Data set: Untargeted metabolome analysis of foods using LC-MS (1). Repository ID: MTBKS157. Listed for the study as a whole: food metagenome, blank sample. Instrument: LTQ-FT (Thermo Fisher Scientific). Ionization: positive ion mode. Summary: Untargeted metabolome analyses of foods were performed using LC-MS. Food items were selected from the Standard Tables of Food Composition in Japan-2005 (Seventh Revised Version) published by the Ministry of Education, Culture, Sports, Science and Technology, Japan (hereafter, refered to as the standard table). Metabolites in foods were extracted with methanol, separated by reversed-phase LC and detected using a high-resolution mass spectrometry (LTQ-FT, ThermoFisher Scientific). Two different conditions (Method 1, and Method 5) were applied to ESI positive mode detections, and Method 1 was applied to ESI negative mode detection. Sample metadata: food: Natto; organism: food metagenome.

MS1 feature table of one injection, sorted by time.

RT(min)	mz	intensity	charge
13.38	365.198	2.7e5	-
13.38	505.298	2.7e5	-
13.38	481.132	2.7e5	-
13.38	552.423	2.6e5	-
13.38	785.376	2.6e5	-
13.38	424.943	2.3e5	-
13.38	476.235	2.3e5	-
13.38	518.835	2.2e5	-
13.38	458.224	2.1e5	-
13.38	563.340	2.1e5	-
13.38	1353.990	2.1e5	-
13.38	483.071	2.0e5	-
13.38	394.591	2.0e5	-
13.38	482.099	2.0e5	-
13.38	920.692	2.0e5	-
13.38	480.256	1.9e5	-
13.40	458.245	6.4e5	2
13.40	418.229	6.0e5	-
13.40	444.245	5.5e5	1
13.40	642.382	5.0e5	1
13.40	329.182	3.5e5	-
13.40	1381.045	3.2e5	-
13.40	638.398	2.9e5	-
13.40	424.956	2.6e5	-
13.40	674.480	2.4e5	-
13.40	614.362	2.2e5	-
13.40	460.374	2.2e5	-
13.40	394.608	2.0e5	-
13.42	261.144	7.1e5	1
13.42	657.318	6.4e5	1
13.42	440.250	5.9e5	1
13.42	290.171	5.4e5	-
13.42	690.551	5.3e5	-
13.42	613.825	5.3e5	-
13.42	543.277	5.1e5	-
13.42	789.199	4.1e5	-
13.42	460.240	3.8e5	-
13.42	560.319	3.7e5	1
13.42	561.193	3.6e5	-
13.42	272.179	3.4e5	-
13.42	695.420	3.3e5	1
13.42	552.442	3.3e5	-
13.42	446.224	2.9e5	-
13.42	305.832	2.6e5	-
13.42	966.117	2.4e5	-
13.42	330.239	2.4e5	-
13.42	615.790	2.3e5	-
13.42	671.960	2.1e5	-
13.42	233.148	2.1e5	-
13.42	614.387	2.0e5	-
13.42	1348.910	1.9e5	-
13.44	843.093	6.5e5	-
13.44	964.821	5.9e5	-
13.44	750.201	5.8e5	-
13.44	562.950	5.8e5	-
13.44	614.738	5.7e5	-
13.44	962.240	5.5e5	-
13.44	268.104	5.4e5	-
13.44	612.644	5.0e5	-
13.44	499.266	4.9e5	1
13.44	967.416	4.6e5	-
13.44	1120.605	4.3e5	-
13.44	677.019	4.3e5	3
13.44	747.085	4.3e5	-
13.44	959.672	4.2e5	-
13.44	519.210	4.0e5	1
13.44	748.640	4.0e5	-
13.44	1124.107	3.9e5	-
13.44	398.240	3.9e5	2
13.44	675.747	3.9e5	-
13.44	1122.353	3.5e5	-
13.44	673.218	3.4e5	-
13.44	1127.631	3.4e5	-
13.44	610.564	3.0e5	-
13.44	804.425	3.0e5	1
13.44	847.064	2.9e5	-
13.44	1154.606	2.8e5	-
13.44	1125.867	2.6e5	-
13.44	284.099	2.5e5	-
13.44	613.689	2.5e5	-
13.44	769.445	2.4e5	-
13.44	518.461	2.4e5	-
13.44	304.187	2.4e5	-
13.44	182.080	2.4e5	-
13.44	419.214	2.3e5	-
13.44	678.357	2.3e5	-
13.44	845.074	2.3e5	-
13.44	313.169	2.2e5	-
13.44	751.769	2.2e5	-
13.44	483.720	2.1e5	-
13.44	818.353	2.1e5	-
13.44	841.121	2.0e5	-
13.44	479.848	2.0e5	-
13.44	545.293	2.0e5	-
13.44	559.448	1.9e5	-
13.44	560.756	1.9e5	-
13.44	394.597	1.9e5	-
13.47	589.293	6.3e5	1
13.47	613.817	5.5e5	-
13.47	517.715	4.3e5	-
